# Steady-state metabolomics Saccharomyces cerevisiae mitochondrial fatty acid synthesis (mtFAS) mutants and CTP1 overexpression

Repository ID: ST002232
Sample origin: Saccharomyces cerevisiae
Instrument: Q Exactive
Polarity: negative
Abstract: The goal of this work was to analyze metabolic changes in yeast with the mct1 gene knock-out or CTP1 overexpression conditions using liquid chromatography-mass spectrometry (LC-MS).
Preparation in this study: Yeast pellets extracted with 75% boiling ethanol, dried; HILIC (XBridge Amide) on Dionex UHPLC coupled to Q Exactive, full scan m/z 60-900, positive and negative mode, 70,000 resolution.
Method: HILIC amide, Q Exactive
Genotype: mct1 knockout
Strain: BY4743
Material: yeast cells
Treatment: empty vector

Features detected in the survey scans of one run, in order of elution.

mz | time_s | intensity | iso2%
482.961 | 777 | 1.2e7 | -
360.971 | 777 | 6.7e6 | -
113.025 | 777 | 2.6e6 | -
316.115 | 777 | 4.2e6 | -
226.083 | 777 | 2.4e6 | -
241.012 | 778 | 1.2e7 | 2
376.945 | 779 | 8.4e6 | -
368.999 | 779 | 3.5e6 | -
134.028 | 779 | 4.2e6 | -
420.091 | 780 | 1.2e7 | -
134.028 | 781 | 5.2e6 | -
481.977 | 781 | 5.0e6 | 5
120.013 | 781 | 3.0e6 | -
439.087 | 782 | 2.6e6 | -
134.028 | 782 | 4.6e6 | -
341.109 | 783 | 8.9e6 | -
134.048 | 784 | 3.3e6 | -
521.984 | 784 | 4.3e6 | -
134.048 | 786 | 3.2e6 | -
96.963 | 787 | 3.0e6 | -
78.959 | 789 | 1.7e7 | -
134.048 | 793 | 2.8e6 | -
78.959 | 795 | 1.2e7 | -
335.157 | 798 | 7.8e6 | -
173.105 | 798 | 7.4e6 | -
245.126 | 798 | 6.8e6 | -
78.959 | 798 | 1.2e7 | -
78.959 | 802 | 1.1e7 | -
196.895 | 803 | 4.5e6 | -
178.885 | 803 | 5.3e6 | -
78.959 | 804 | 1.1e7 | -
202.120 | 804 | 3.7e6 | -
134.048 | 806 | 2.5e6 | -
78.959 | 810 | 9.2e6 | -
307.151 | 810 | 5.4e6 | -
217.119 | 811 | 6.0e6 | -
405.129 | 811 | 2.7e6 | -
78.959 | 812 | 9.3e6 | -
78.959 | 812 | 8.7e6 | -
96.970 | 813 | 1.0e7 | -
106.041 | 814 | 2.4e6 | -
78.959 | 817 | 8.5e6 | -
96.970 | 818 | 9.4e6 | -
78.959 | 819 | 8.6e6 | -
96.970 | 824 | 8.9e6 | -
78.959 | 828 | 7.6e6 | -
78.959 | 832 | 6.8e6 | -
78.959 | 838 | 6.0e6 | -
78.959 | 859 | 6.0e6 | -
96.970 | 868 | 6.0e6 | -
96.970 | 871 | 5.9e6 | -
78.959 | 871 | 5.5e6 | -
78.959 | 872 | 5.0e6 | -
116.929 | 873 | 5.8e6 | -
194.906 | 876 | 5.4e6 | -
78.959 | 879 | 4.8e6 | -
78.959 | 885 | 5.1e6 | -
96.970 | 886 | 5.5e6 | -
78.959 | 887 | 5.0e6 | -
96.970 | 889 | 5.4e6 | -
96.970 | 891 | 5.5e6 | -
78.959 | 891 | 4.7e6 | -
134.895 | 895 | 2.5e6 | -
96.960 | 897 | 5.9e6 | -
96.970 | 899 | 5.3e6 | -
96.970 | 901 | 5.2e6 | -
96.970 | 902 | 5.4e6 | -
78.959 | 903 | 4.6e6 | -
96.960 | 907 | 5.6e6 | -
96.970 | 907 | 5.6e6 | -
78.959 | 908 | 4.7e6 | -
96.970 | 909 | 5.8e6 | -
96.960 | 909 | 5.6e6 | -
96.960 | 911 | 4.7e6 | -
78.959 | 911 | 5.2e6 | -
96.970 | 915 | 7.5e6 | -
247.130 | 915 | 2.5e6 | -
218.123 | 916 | 3.1e6 | -
101.025 | 917 | 4.8e6 | -
145.092 | 918 | 5.3e6 | -
271.081 | 918 | 4.6e6 | -
695.440 | 919 | 5.2e6 | -
174.102 | 919 | 4.9e6 | -
521.328 | 919 | 1.9e7 | -
347.216 | 919 | 1.6e7 | -
385.172 | 920 | 3.3e6 | -
445.193 | 920 | 4.4e6 | -
369.198 | 920 | 4.8e6 | -
619.305 | 921 | 4.0e6 | -
146.096 | 922 | 6.1e6 | -
173.111 | 922 | 2.4e6 | -
485.246 | 923 | 2.4e6 | -
173.094 | 923 | 3.2e6 | -
145.106 | 924 | 5.2e6 | -
111.009 | 925 | 3.6e6 | -
154.062 | 925 | 6.4e6 | -
132.031 | 926 | 4.1e6 | -
145.108 | 927 | 2.5e6 | -
145.094 | 927 | 6.5e6 | -
111.009 | 928 | 5.0e6 | -
316.115 | 929 | 3.0e6 | -
145.093 | 930 | 4.2e6 | -
111.009 | 930 | 5.7e6 | -
133.015 | 933 | 3.1e6 | -
78.959 | 936 | 4.6e6 | -
130.088 | 938 | 2.5e6 | -
78.959 | 938 | 4.8e6 | -
96.970 | 941 | 7.2e6 | -
78.959 | 941 | 5.9e6 | -
75.009 | 941 | 3.2e6 | -
111.009 | 943 | 1.7e7 | -
194.906 | 943 | 7.7e6 | -
75.009 | 943 | 3.7e6 | -
96.970 | 944 | 6.3e6 | -
132.031 | 944 | 2.7e6 | -
161.046 | 945 | 6.4e6 | -
133.015 | 945 | 5.0e6 | -
101.025 | 945 | 3.3e6 | -
75.009 | 945 | 3.0e6 | -
96.970 | 946 | 6.0e6 | -
75.009 | 948 | 2.7e6 | -
96.970 | 949 | 5.5e6 | -
75.009 | 949 | 3.0e6 | -
96.960 | 950 | 2.4e6 | -
75.009 | 952 | 3.7e6 | -
96.970 | 952 | 5.7e6 | -
96.960 | 954 | 2.5e6 | -
75.009 | 956 | 3.3e6 | -
124.041 | 960 | 2.6e6 | -
75.009 | 961 | 2.9e6 | -
96.970 | 962 | 4.8e6 | -
134.895 | 962 | 2.4e6 | -
75.009 | 963 | 2.9e6 | -
96.970 | 963 | 5.1e6 | -
75.009 | 964 | 2.7e6 | -
96.960 | 965 | 2.5e6 | -
161.046 | 966 | 6.4e6 | -
96.970 | 967 | 3.1e6 | -
124.041 | 967 | 2.4e6 | -
134.895 | 968 | 4.2e6 | -
75.009 | 969 | 3.0e6 | -
75.009 | 972 | 3.6e6 | -
78.959 | 973 | 3.8e6 | -
75.009 | 975 | 3.8e6 | -
78.959 | 977 | 3.6e6 | -
75.009 | 978 | 3.2e6 | -
111.009 | 980 | 9.6e6 | 1
194.906 | 980 | 9.3e6 | -
116.929 | 980 | 5.8e6 | -
134.895 | 981 | 4.2e6 | -
133.015 | 981 | 2.5e6 | -
75.009 | 982 | 2.5e6 | -
78.959 | 983 | 3.5e6 | -
75.009 | 986 | 2.5e6 | -
111.009 | 986 | 7.8e6 | -
75.009 | 987 | 3.0e6 | -
96.970 | 989 | 4.3e6 | -
194.906 | 989 | 1.2e7 | -
111.009 | 989 | 1.1e7 | 1
116.929 | 989 | 7.3e6 | -
134.895 | 989 | 3.9e6 | -
78.959 | 991 | 3.6e6 | -
338.989 | 991 | 2.6e6 | -
75.009 | 993 | 3.3e6 | -
96.970 | 994 | 3.8e6 | -
78.959 | 996 | 3.0e6 | -
78.959 | 996 | 3.7e6 | -
78.959 | 997 | 3.2e6 | -
194.906 | 999 | 9.5e6 | -
96.970 | 999 | 3.7e6 | -
134.895 | 999 | 3.0e6 | -
111.009 | 1000 | 6.7e6 | -
78.959 | 1000 | 3.5e6 | -
128.036 | 1001 | 2.4e6 | -
75.009 | 1001 | 3.2e6 | -
194.906 | 1003 | 1.0e7 | -
111.009 | 1003 | 9.0e6 | -
116.929 | 1003 | 6.9e6 | -
96.970 | 1003 | 4.0e6 | -
134.895 | 1003 | 3.6e6 | -
194.906 | 1005 | 7.8e6 | -
96.970 | 1005 | 3.9e6 | -
78.959 | 1005 | 3.6e6 | -
134.895 | 1007 | 2.8e6 | -
75.009 | 1008 | 2.6e6 | -
194.906 | 1009 | 7.6e6 | -
75.009 | 1010 | 3.1e6 | -
134.895 | 1010 | 2.5e6 | -
338.989 | 1010 | 2.5e6 | -
96.970 | 1013 | 3.8e6 | -
191.020 | 1016 | 1.7e7 | 2
111.009 | 1016 | 7.9e6 | -
194.906 | 1016 | 7.8e6 | -
78.959 | 1016 | 3.3e6 | -
75.009 | 1016 | 2.6e6 | -
134.895 | 1016 | 2.6e6 | -
96.970 | 1018 | 3.5e6 | -
75.009 | 1018 | 2.9e6 | -
75.009 | 1019 | 2.7e6 | -
111.009 | 1021 | 7.6e6 | -
194.906 | 1021 | 7.0e6 | -
78.959 | 1021 | 3.3e6 | -
75.009 | 1024 | 3.1e6 | -
194.906 | 1026 | 7.8e6 | -
75.009 | 1029 | 3.3e6 | -
78.959 | 1030 | 3.3e6 | -
75.009 | 1033 | 3.0e6 | -
111.009 | 1035 | 1.1e7 | -
134.895 | 1035 | 2.6e6 | -
116.929 | 1035 | 6.6e6 | -
75.009 | 1036 | 2.9e6 | -
78.959 | 1036 | 3.6e6 | -
338.989 | 1037 | 2.8e6 | -
75.009 | 1039 | 2.9e6 | -
75.009 | 1043 | 2.5e6 | -
96.960 | 1044 | 2.4e6 | -
178.885 | 1046 | 3.3e6 | -
111.009 | 1048 | 9.6e6 | -
96.970 | 1048 | 4.2e6 | -
78.959 | 1048 | 4.1e6 | -
96.960 | 1048 | 2.8e6 | -
194.906 | 1049 | 1.1e7 | -
134.895 | 1049 | 3.1e6 | -
96.960 | 1051 | 2.4e6 | -
75.009 | 1056 | 2.4e6 | -
96.960 | 1056 | 2.4e6 | -
134.895 | 1056 | 2.4e6 | -
75.009 | 1058 | 2.9e6 | -
96.960 | 1058 | 2.4e6 | -
75.009 | 1062 | 2.9e6 | -
96.970 | 1064 | 4.4e6 | -
78.959 | 1064 | 4.1e6 | -
96.960 | 1064 | 2.5e6 | -
134.895 | 1064 | 2.9e6 | -
194.906 | 1065 | 1.2e7 | -
96.960 | 1066 | 2.4e6 | -
194.906 | 1067 | 1.2e7 | -
111.009 | 1067 | 1.0e7 | -
116.929 | 1067 | 6.4e6 | -
178.885 | 1067 | 3.7e6 | -
134.895 | 1067 | 3.2e6 | -
196.895 | 1067 | 3.2e6 | -
75.009 | 1068 | 3.0e6 | -
75.009 | 1074 | 3.0e6 | -
194.906 | 1075 | 9.5e6 | -
134.895 | 1075 | 2.6e6 | -
111.009 | 1079 | 8.2e6 | -
96.970 | 1079 | 4.0e6 | -
196.895 | 1079 | 2.6e6 | -
75.009 | 1081 | 2.7e6 | -
134.895 | 1082 | 2.8e6 | -
194.906 | 1082 | 1.1e7 | -
111.009 | 1082 | 8.5e6 | -
116.929 | 1082 | 5.6e6 | -
78.959 | 1082 | 3.2e6 | -
178.885 | 1082 | 3.2e6 | -
196.895 | 1082 | 2.9e6 | -
75.009 | 1086 | 2.7e6 | -
78.959 | 1087 | 3.8e6 | -
116.929 | 1090 | 5.4e6 | -
178.885 | 1091 | 2.7e6 | -
75.009 | 1092 | 3.0e6 | -
96.970 | 1094 | 3.9e6 | -
191.020 | 1096 | 1.9e7 | 1
194.906 | 1096 | 8.9e6 | -
111.009 | 1096 | 7.8e6 | -
196.895 | 1096 | 2.4e6 | -
111.009 | 1110 | 7.7e6 | 1
78.959 | 1120 | 2.6e6 | -
96.970 | 1126 | 2.9e6 | -
78.959 | 1127 | 2.4e6 | -
96.970 | 1129 | 2.7e6 | -
96.970 | 1135 | 2.4e6 | -
96.970 | 1140 | 2.4e6 | -
